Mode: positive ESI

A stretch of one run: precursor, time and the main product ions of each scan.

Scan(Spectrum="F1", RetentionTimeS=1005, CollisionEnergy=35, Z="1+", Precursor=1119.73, mz_values=np.array([485.15,811.10,1026.03]), intensity_values=np.array([32,69,100]))

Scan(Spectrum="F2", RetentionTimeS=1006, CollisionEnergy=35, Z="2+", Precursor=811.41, mz_values=np.array([666.16,667.02,679.80,680.58,722.37,723.13,736.60,737.50,788.15,789.13,793.28,794.09,801.71,994.41,1065.38,1066.43,1164.55,1165.58,1221.58,1222.54]), intensity_values=np.array([15,5,29,42,8,11,100,23,20,5,6,7,5,4,6,7,16,12,6,5]))

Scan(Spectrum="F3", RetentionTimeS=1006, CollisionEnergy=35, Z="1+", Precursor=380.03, mz_values=np.array([311.94]), intensity_values=np.array([100]))

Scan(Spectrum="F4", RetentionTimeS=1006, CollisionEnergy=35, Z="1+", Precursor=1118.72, mz_values=np.array([444.29,610.31,707.67,974.48,1025.07]), intensity_values=np.array([51,100,18,21,42]))

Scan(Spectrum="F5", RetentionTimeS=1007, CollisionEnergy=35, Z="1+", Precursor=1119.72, mz_values=np.array([339.41,552.35,571.68,741.04,854.15,1091.06,1097.31]), intensity_values=np.array([19,34,96,76,26,77,100]))

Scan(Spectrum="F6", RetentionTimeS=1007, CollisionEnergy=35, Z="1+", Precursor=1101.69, mz_values=np.array([339.12,485.37,486.31,504.36,607.32,647.30,665.34,891.33,892.31,970.45,988.49,1043.48,1083.64]), intensity_values=np.array([7,21,9,5,12,32,100,6,9,4,5,18,24]))

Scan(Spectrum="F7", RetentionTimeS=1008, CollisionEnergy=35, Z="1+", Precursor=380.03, mz_values=np.array([311.95]), intensity_values=np.array([100]))

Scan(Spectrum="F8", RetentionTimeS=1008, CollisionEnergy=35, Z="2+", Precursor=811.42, mz_values=np.array([665.77,666.50,680.14,681.04,722.49,723.18,727.69,736.71,737.52,788.15,789.02,793.32,1065.45,1066.53,1164.49,1165.57,1221.57,1222.59]), intensity_values=np.array([5,11,47,11,6,7,4,100,17,18,5,6,4,5,14,12,6,5]))

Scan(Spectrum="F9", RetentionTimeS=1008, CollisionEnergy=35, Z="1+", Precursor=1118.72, mz_values=np.array([486.36,509.17,870.27,908.57,1005.41,1101.28]), intensity_values=np.array([10,25,100,12,27,94]))

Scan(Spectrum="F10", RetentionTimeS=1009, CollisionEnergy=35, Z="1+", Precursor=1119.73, mz_values=np.array([541.12,649.36,781.22,1025.74]), intensity_values=np.array([64,46,49,100]))

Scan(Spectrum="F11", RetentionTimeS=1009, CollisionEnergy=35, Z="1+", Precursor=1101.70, mz_values=np.array([339.19,485.31,486.24,607.36,647.33,665.34,891.30,892.26,970.53,988.56,1043.43,1083.59]), intensity_values=np.array([7,20,11,9,33,100,5,7,7,4,22,28]))

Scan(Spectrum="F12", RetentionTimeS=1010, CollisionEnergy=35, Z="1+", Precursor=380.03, mz_values=np.array([311.97]), intensity_values=np.array([100]))

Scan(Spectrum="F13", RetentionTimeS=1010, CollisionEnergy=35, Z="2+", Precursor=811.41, mz_values=np.array([666.12,679.78,680.55,722.63,728.08,736.58,737.51,788.18,789.00,793.19,793.99,801.82,994.46,1065.51,1066.57,1164.50,1165.55,1166.68,1221.58,1222.58]), intensity_values=np.array([15,25,35,16,6,100,19,16,6,7,4,7,5,5,5,15,13,4,5,5]))

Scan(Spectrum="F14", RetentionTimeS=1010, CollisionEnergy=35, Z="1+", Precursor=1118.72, mz_values=np.array([487.25,836.79,1067.60]), intensity_values=np.array([30,27,100]))

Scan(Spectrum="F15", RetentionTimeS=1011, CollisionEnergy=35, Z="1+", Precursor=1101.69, mz_values=np.array([339.22,485.29,486.35,607.25,647.31,665.21,891.37,892.34,970.30,988.48,1043.31,1083.58]), intensity_values=np.array([5,16,6,7,25,100,5,7,5,5,18,22]))

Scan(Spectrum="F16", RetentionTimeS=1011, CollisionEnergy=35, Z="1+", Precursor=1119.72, mz_values=np.array([542.42,681.88,767.42,794.95,1082.23,1091.83]), intensity_values=np.array([30,26,50,22,100,78]))

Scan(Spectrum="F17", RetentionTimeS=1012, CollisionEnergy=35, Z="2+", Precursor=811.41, mz_values=np.array([666.12,679.83,680.58,722.70,736.68,737.57,788.10,789.02,793.18,801.89,1065.46,1066.52,1164.54,1165.59,1166.52,1221.55,1222.63]), intensity_values=np.array([11,23,39,13,100,16,17,4,5,6,5,5,15,11,5,6,6]))

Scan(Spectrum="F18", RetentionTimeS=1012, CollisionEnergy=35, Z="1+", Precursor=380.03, mz_values=np.array([311.94]), intensity_values=np.array([100]))

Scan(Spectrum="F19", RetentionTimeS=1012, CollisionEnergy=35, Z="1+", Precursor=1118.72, mz_values=np.array([854.52,957.17]), intensity_values=np.array([100,25]))

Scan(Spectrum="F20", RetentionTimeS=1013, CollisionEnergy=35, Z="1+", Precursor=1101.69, mz_values=np.array([339.30,391.35,485.32,486.30,504.22,598.43,607.36,647.40,665.23,891.39,892.30,970.43,1043.46,1083.66]), intensity_values=np.array([4,4,23,7,5,4,7,29,100,6,8,4,18,25]))

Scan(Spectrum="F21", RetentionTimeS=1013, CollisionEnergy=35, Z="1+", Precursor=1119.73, mz_values=np.array([714.75,810.36]), intensity_values=np.array([100,38]))

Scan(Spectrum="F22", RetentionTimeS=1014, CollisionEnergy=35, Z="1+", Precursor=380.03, mz_values=np.array([311.97]), intensity_values=np.array([100]))

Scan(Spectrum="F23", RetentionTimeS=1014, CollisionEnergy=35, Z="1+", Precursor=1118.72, mz_values=np.array([415.17,640.52]), intensity_values=np.array([100,100]))

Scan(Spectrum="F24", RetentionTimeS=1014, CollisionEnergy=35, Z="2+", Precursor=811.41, mz_values=np.array([666.15,679.85,680.50,681.48,722.82,723.53,728.50,736.68,737.51,788.14,788.96,793.70,1065.49,1066.44,1164.56,1165.60,1166.63,1221.74,1222.61]), intensity_values=np.array([21,22,45,5,15,4,4,100,34,19,7,13,6,5,14,17,7,6,8]))

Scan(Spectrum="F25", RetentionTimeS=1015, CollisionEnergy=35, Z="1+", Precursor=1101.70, mz_values=np.array([339.27,485.22,486.16,607.33,647.36,665.21,891.50,892.42,970.56,1043.47,1083.67]), intensity_values=np.array([5,18,6,9,25,100,8,7,5,15,23]))

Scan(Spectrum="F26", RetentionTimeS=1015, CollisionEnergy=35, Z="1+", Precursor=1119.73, mz_values=np.array([1028.25,1048.28]), intensity_values=np.array([100,78]))

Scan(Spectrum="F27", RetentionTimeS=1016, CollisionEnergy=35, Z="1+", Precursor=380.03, mz_values=np.array([311.91]), intensity_values=np.array([100]))

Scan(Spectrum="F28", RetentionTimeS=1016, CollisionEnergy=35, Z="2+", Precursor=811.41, mz_values=np.array([666.24,680.16,681.06,722.65,723.51,736.62,737.48,788.14,788.99,793.69,801.72,1065.55,1066.54,1164.58,1165.61,1221.59,1222.61]), intensity_values=np.array([13,54,8,13,5,100,21,13,5,7,5,7,5,14,12,5,7]))

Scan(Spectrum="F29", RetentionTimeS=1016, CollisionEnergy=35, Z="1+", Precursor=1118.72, mz_values=np.array([927.46,1101.05]), intensity_values=np.array([61,100]))

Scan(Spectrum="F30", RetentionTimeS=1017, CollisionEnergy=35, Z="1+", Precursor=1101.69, mz_values=np.array([339.30,485.26,486.21,504.14,607.47,647.34,665.23,891.46,892.40,970.31,988.41,1043.49,1083.67]), intensity_values=np.array([6,18,9,4,11,34,100,7,8,6,4,19,30]))

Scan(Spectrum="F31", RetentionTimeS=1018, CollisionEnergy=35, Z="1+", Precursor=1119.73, mz_values=np.array([431.45,607.47,873.43]), intensity_values=np.array([100,45,29]))

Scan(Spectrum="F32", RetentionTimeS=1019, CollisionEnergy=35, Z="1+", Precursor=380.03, mz_values=np.array([311.97]), intensity_values=np.array([100]))

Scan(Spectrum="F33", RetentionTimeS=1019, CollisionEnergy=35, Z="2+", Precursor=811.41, mz_values=np.array([666.15,666.93,680.13,680.98,722.72,723.61,728.11,736.34,737.02,787.81,788.53,793.49,801.88,995.45,1065.44,1066.51,1164.53,1165.58,1166.64,1221.57,1222.58]), intensity_values=np.array([14,4,64,14,20,4,11,43,100,7,17,16,4,5,6,9,13,22,5,5,8]))

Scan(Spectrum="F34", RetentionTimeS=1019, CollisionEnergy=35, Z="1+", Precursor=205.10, mz_values=np.array([188.10]), intensity_values=np.array([100]))

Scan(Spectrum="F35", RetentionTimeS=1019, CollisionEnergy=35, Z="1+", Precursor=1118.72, mz_values=np.array([649.54,763.27,877.28,956.20,972.51,1100.60,1102.58]), intensity_values=np.array([24,47,100,50,90,18,36]))

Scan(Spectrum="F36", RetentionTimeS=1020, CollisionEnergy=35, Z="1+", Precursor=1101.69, mz_values=np.array([339.24,485.34,486.27,607.40,647.32,665.26,891.47,892.42,970.48,988.52,1043.39,1083.57]), intensity_values=np.array([6,18,9,9,28,100,5,7,6,4,21,30]))

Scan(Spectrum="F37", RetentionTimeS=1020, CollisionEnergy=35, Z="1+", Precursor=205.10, mz_values=np.array([188.07]), intensity_values=np.array([100]))

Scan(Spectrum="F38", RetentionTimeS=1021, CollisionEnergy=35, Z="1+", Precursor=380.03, mz_values=np.array([311.97]), intensity_values=np.array([100]))

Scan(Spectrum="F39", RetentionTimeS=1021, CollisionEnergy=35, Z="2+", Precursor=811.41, mz_values=np.array([308.17,666.08,680.14,681.04,722.68,723.54,727.96,736.44,737.07,737.98,788.22,788.96,793.49,801.75,995.50,1065.54,1066.63,1164.52,1165.55,1166.61,1221.58,1222.55]), intensity_values=np.array([4,24,68,19,20,5,10,89,100,5,36,8,16,8,4,10,9,24,19,7,6,8]))

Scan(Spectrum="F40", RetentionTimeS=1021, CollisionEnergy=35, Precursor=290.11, mz_values=np.array([102.16,123.24,144.70,173.24,193.35,202.26,208.35,212.08,223.78,227.78,228.48,242.95,244.21,246.13,247.20,249.14,255.36,257.26,262.14,267.07,272.26,273.00]), intensity_values=np.array([10,70,9,28,37,43,16,11,51,12,9,100,45,36,17,90,14,27,28,15,75,30]))

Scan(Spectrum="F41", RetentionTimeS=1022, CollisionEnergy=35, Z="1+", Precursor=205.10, mz_values=np.array([188.04]), intensity_values=np.array([100]))

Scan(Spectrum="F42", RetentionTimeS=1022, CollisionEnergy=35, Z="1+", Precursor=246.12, mz_values=np.array([99.91,109.22,117.01,129.01,169.83,174.24,177.09,181.08,182.00,186.13,188.17,200.17,203.39,204.02,204.96,209.20,210.39,211.21,217.87,228.00,229.26,231.32]), intensity_values=np.array([8,5,5,9,8,5,9,5,9,11,11,47,5,100,42,18,7,6,43,64,25,6]))

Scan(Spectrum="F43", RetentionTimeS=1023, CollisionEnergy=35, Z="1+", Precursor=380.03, mz_values=np.array([311.93]), intensity_values=np.array([100]))

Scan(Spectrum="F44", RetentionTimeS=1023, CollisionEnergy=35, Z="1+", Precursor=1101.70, mz_values=np.array([339.16,485.27,486.26,607.28,647.31,665.26,891.44,892.34,970.52,1043.37,1083.63]), intensity_values=np.array([5,17,5,9,24,100,5,9,5,16,26]))

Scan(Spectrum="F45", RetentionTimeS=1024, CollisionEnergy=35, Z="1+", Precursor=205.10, mz_values=np.array([188.09]), intensity_values=np.array([100]))

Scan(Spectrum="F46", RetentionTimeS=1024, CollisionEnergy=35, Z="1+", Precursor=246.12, mz_values=np.array([100.18,156.14,162.14,172.04,176.96,180.23,182.19,184.14,186.25,190.05,200.11,202.12,204.04,204.96,217.14,218.17,225.88,228.12,229.08]), intensity_values=np.array([8,7,5,5,5,5,5,6,6,10,21,8,100,60,5,30,9,46,17]))

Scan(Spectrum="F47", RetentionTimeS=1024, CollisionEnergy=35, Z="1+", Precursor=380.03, mz_values=np.array([311.97]), intensity_values=np.array([100]))

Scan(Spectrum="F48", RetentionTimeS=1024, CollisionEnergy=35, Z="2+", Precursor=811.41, mz_values=np.array([666.16,679.80,680.46,722.36,723.08,727.73,736.66,737.47,787.80,788.53,793.23,794.07,801.81,1065.44,1066.48,1164.59,1165.55,1166.46,1221.56,1222.62]), intensity_values=np.array([15,17,38,6,10,5,100,23,6,15,7,6,5,4,5,14,13,5,6,8]))

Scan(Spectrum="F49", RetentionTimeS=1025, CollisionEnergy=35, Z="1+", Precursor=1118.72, mz_values=np.array([666.50,915.97,1001.04,1091.95]), intensity_values=np.array([100,44,32,25]))

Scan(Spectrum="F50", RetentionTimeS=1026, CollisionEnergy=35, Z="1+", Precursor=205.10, mz_values=np.array([188.09]), intensity_values=np.array([100]))

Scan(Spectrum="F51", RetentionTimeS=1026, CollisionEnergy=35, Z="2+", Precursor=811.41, mz_values=np.array([666.17,680.09,680.93,722.67,727.77,736.61,737.48,788.16,793.32,1065.54,1066.48,1164.55,1165.55,1221.67,1222.57]), intensity_values=np.array([13,50,11,11,5,100,24,19,6,6,4,15,12,6,4]))

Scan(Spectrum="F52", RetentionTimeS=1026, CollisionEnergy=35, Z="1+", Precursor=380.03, mz_values=np.array([311.98]), intensity_values=np.array([100]))

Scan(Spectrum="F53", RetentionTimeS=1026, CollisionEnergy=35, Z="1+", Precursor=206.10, mz_values=np.array([188.23,189.10]), intensity_values=np.array([5,100]))

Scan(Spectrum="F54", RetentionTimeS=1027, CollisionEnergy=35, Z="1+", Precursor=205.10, mz_values=np.array([188.05]), intensity_values=np.array([100]))

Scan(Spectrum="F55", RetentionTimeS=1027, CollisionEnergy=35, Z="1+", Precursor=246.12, mz_values=np.array([147.35,173.19,177.17,182.13,190.07,199.08,200.14,201.17,202.14,204.07,205.08,208.35,209.23,210.06,211.32,215.88,216.99,218.23,221.69,228.09,229.21,237.12]), intensity_values=np.array([10,6,8,9,7,5,28,17,7,100,58,10,7,5,5,9,7,40,5,56,13,24]))

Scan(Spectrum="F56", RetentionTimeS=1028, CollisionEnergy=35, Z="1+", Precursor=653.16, mz_values=np.array([303.27,441.35,473.52,554.51,573.20,607.42,621.07,625.12,626.44,635.09]), intensity_values=np.array([4,4,5,5,10,100,6,4,9,5]))

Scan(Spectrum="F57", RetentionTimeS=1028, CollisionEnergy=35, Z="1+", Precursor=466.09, mz_values=np.array([166.30,207.02,215.14,303.72,327.42,340.00,356.91,359.27,368.82,369.45,389.14,390.13,433.91,444.66,447.74,448.38,448.99,457.22]), intensity_values=np.array([5,16,19,12,5,7,6,6,100,5,7,7,5,4,4,7,12,7]))

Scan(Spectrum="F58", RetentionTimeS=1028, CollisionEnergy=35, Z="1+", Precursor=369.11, mz_values=np.array([130.18,207.08]), intensity_values=np.array([4,100]))

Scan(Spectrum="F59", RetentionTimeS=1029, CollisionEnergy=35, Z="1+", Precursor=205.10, mz_values=np.array([188.08]), intensity_values=np.array([100]))

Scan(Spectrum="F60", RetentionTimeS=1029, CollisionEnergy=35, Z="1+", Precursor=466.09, mz_values=np.array([207.05,215.32,246.12,361.37,368.85,390.13,434.14,448.79]), intensity_values=np.array([27,5,5,5,100,6,5,19]))

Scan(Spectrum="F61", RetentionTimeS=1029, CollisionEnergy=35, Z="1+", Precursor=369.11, mz_values=np.array([130.12,207.03]), intensity_values=np.array([5,100]))

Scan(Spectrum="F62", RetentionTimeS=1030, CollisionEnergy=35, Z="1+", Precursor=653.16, mz_values=np.array([188.12,205.23,301.15,303.21,393.25,395.23,413.28,414.19,436.10,440.54,487.10,572.85,575.24,587.59,607.26,612.83,620.19,626.43,635.11,640.09,641.94,643.69]), intensity_values=np.array([11,7,5,7,5,10,8,7,6,6,28,34,11,10,100,11,8,8,10,8,13,12]))

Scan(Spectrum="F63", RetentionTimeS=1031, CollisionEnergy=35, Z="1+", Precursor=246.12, mz_values=np.array([100.01,147.22,156.34,171.15,180.27,182.16,190.01,191.10,193.06,200.05,202.03,203.96,204.98,209.22,211.08,217.34,218.09,223.20,228.13,229.11,230.78,236.71]), intensity_values=np.array([6,4,5,7,4,6,7,6,7,45,8,100,31,7,4,13,29,6,70,23,16,9]))
